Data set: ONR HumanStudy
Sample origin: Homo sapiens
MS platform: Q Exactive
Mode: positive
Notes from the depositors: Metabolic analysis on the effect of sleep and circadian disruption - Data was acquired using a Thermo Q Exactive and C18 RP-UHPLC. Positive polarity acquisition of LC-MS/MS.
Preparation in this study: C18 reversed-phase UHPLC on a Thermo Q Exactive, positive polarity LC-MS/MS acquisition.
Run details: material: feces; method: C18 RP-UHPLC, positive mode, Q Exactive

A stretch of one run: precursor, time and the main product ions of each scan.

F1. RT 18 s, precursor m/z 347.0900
<mz>347.095 232.087 231.084 203.055 199.059 191.039 189.074 175.119 171.050 155.068 139.000 136.062 127.039 97.028 85.028 84.081 73.028 69.034</mz>
<intensity>999 48 485 31 25 35 32 33 27 49 27 595 31 69 66 25 25 33</intensity>

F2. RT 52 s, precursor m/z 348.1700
<mz>152.079 151.075 127.040 97.029 85.028</mz>
<intensity>115 999 46 52 145</intensity>

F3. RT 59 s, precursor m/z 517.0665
<mz>363.019 362.015 345.002 343.997 325.004 316.007 315.000 277.990 265.988 264.982 123.045</mz>
<intensity>53 162 365 999 104 121 131 56 86 65 42</intensity>

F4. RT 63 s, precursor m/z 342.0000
<mz>339.055 331.016 313.003 308.117 294.994 285.007 265.953 257.985 239.974 199.062 195.067 193.052 182.029 181.052 163.040 127.942 113.994 97.029</mz>
<intensity>48 54 77 86 73 96 59 238 56 52 64 101 252 999 61 45 49 101</intensity>

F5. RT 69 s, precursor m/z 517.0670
<mz>476.043 363.021 362.014 345.001 343.997 325.004 316.006 314.999 277.988 265.990 264.983</mz>
<intensity>65 89 79 307 999 44 80 42 48 71 113</intensity>

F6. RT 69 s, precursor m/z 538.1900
<mz>466.161 410.187 390.685 304.094 303.085 300.932 285.079 246.949 212.895 152.045 151.041 139.040 123.045</mz>
<intensity>47 54 48 197 999 45 62 46 41 48 275 52 64</intensity>

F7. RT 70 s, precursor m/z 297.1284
<mz>297.130 274.920 256.909 255.915 250.942 232.931 179.072 167.071 166.000 149.831 148.145 114.963 99.045 97.102 95.086 71.086 69.070 61.040 60.045 57.071</mz>
<intensity>999 91 95 94 59 93 90 50 48 45 49 49 47 48 150 56 64 49 53 85</intensity>

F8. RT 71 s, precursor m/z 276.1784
<mz>276.180 272.920 254.909 253.884 236.943 234.951 231.933 213.923 211.930 201.923 199.097 197.894 183.912 169.934 87.045 55.935</mz>
<intensity>271 178 289 81 160 125 290 999 69 108 137 62 176 60 60 74</intensity>

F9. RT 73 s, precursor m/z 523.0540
<mz>411.983 363.097 345.012 326.998 325.004 303.085 271.865 264.983 256.974 252.983 210.971 194.976 151.041 139.041 123.045 62.968 57.056</mz>
<intensity>70 65 377 62 240 999 65 357 76 257 136 81 68 290 390 54 50</intensity>

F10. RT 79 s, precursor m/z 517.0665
<mz>476.046 363.018 362.014 345.002 343.997 334.016 325.004 315.000 277.991 265.991 264.983</mz>
<intensity>52 77 110 320 999 48 42 110 92 116 111</intensity>

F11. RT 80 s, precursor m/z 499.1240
<mz>380.092 379.084 378.079 371.030 337.072 322.077 294.087 293.083 275.072 273.045 272.053 256.038 255.031 232.732 181.051 140.069 137.062 131.942 64.922 58.045 52.021</mz>
<intensity>115 999 82 71 505 113 110 742 504 95 95 74 460 78 77 79 98 72 52 56 54</intensity>

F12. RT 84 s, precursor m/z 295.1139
<mz>295.114 272.925 254.910 250.939 232.931 151.083 150.077</mz>
<intensity>413 99 191 46 56 75 999</intensity>

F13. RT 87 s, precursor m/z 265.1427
<mz>265.146 247.132 229.126 203.107 201.127 187.112 175.112 175.075 165.091 161.096 159.117 159.081 147.080 145.101 135.080 121.065 119.085 111.044 109.065 105.070 95.049 93.070</mz>
<intensity>775 620 325 647 502 496 479 999 510 512 437 390 375 326 777 356 484 307 322 403 375 314</intensity>

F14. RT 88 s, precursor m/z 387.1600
<mz>387.162 293.220 244.929 127.040 123.045 109.028 85.029 70.066</mz>
<intensity>999 22 20 34 24 30 31 21</intensity>

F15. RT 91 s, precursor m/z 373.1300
<mz>373.126 303.086 295.133 292.075 261.079 185.083 181.052 154.849 151.041 139.041 123.046 72.081</mz>
<intensity>999 424 57 56 67 231 114 58 327 61 80 543</intensity>

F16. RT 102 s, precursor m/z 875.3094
<mz>502.160 501.158 398.154 397.146 209.083 185.081 167.071</mz>
<intensity>263 999 47 271 53 278 44</intensity>

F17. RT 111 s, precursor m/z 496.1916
<mz>281.105 268.085 250.075 227.095 209.081 197.082 194.059 186.086 185.081 167.072 153.057 133.050 124.039 115.040 106.030 97.029 85.029 81.034</mz>
<intensity>108 172 54 130 207 50 60 131 999 307 133 41 299 67 119 102 50 53</intensity>

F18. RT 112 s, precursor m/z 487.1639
<mz>302.074 301.072 289.106 265.106 247.097 210.082 209.079 181.086 145.049 127.039 103.039 85.028</mz>
<intensity>169 999 61 42 49 96 923 82 70 118 49 70</intensity>

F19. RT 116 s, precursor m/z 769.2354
<mz>492.157 491.152 461.152 301.075 234.052</mz>
<intensity>276 999 119 73 44</intensity>

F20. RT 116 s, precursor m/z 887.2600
<mz>610.196 609.178 536.530 484.513 453.507 267.087 215.797 205.047</mz>
<intensity>258 999 63 66 62 210 53 384</intensity>

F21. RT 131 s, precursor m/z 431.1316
<mz>431.131 403.144 309.089 291.078 235.059 234.053 227.011 221.083 208.997 190.986 181.052 169.003 167.071 150.991 132.982 114.971 89.060</mz>
<intensity>999 27 27 46 26 59 52 24 539 149 83 30 36 219 73 23 25</intensity>

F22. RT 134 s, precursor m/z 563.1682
<mz>563.168 401.168 366.091 365.084 251.092 250.084 249.115 231.106 221.042 220.036 219.067 217.089 205.050 203.055 203.035 195.104 189.055 181.052 173.061 167.072 137.062 70.066</mz>
<intensity>999 29 53 589 40 132 173 31 191 28 88 31 278 52 35 100 116 160 32 226 132 32</intensity>

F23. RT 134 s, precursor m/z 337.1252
<mz>337.130 306.102 305.098 249.116 233.074 232.070 167.070</mz>
<intensity>566 59 256 74 134 999 78</intensity>

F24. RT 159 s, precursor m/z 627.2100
<mz>627.206 617.194 597.205 401.127 371.111 370.108 303.088 277.110 271.101 220.067 219.063 206.052 205.047 203.034 187.114 181.052 151.040 137.061 135.829 123.045 107.049 101.106</mz>
<intensity>704 82 136 64 87 260 126 96 66 82 586 73 999 436 67 357 98 106 54 88 468 75</intensity>

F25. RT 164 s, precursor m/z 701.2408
<mz>701.246 293.104 249.078 218.058 206.051 205.047 181.049 167.072</mz>
<intensity>73 53 42 51 106 999 233 57</intensity>

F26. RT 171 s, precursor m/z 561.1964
<mz>561.194 529.177 456.147 337.128 323.113 218.057 206.053 205.047 181.052 133.086 89.060 87.045</mz>
<intensity>340 61 48 51 60 48 116 999 105 192 384 43</intensity>

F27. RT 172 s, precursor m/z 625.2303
<mz>625.239 399.147 385.132 265.146 232.073 205.050 184.076 182.055 181.049 175.039 107.050</mz>
<intensity>46 63 43 91 43 133 81 106 999 110 112</intensity>

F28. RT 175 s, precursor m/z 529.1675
<mz>529.168 499.157 447.353 397.197 287.091 273.072 248.069 222.961 218.057 205.047 195.066 193.088 182.055 181.049 167.072 140.069 137.061 109.920</mz>
<intensity>999 212 39 35 58 230 38 34 55 228 39 30 70 291 38 50 39 27</intensity>

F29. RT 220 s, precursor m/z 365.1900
<mz>343.884 331.193 193.087 167.072 165.093 163.113 161.098 145.102 139.077 135.082 123.082 119.087 111.081 109.102 107.086 99.045 97.066 95.086 93.070 85.065 81.070 71.050</mz>
<intensity>999 403 407 999 390 375 373 517 399 426 606 461 373 369 597 995 444 491 560 453 399 417</intensity>

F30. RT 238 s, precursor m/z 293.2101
<mz>277.219 275.199 223.133 209.117 163.112 151.112 149.096 147.118 133.103 127.112 125.096 123.082 119.086 109.102 107.086 99.080 99.044 95.085 95.049 93.070 81.070 71.050</mz>
<intensity>356 504 463 777 582 530 544 411 403 507 571 607 453 360 653 495 569 648 999 701 627 381</intensity>
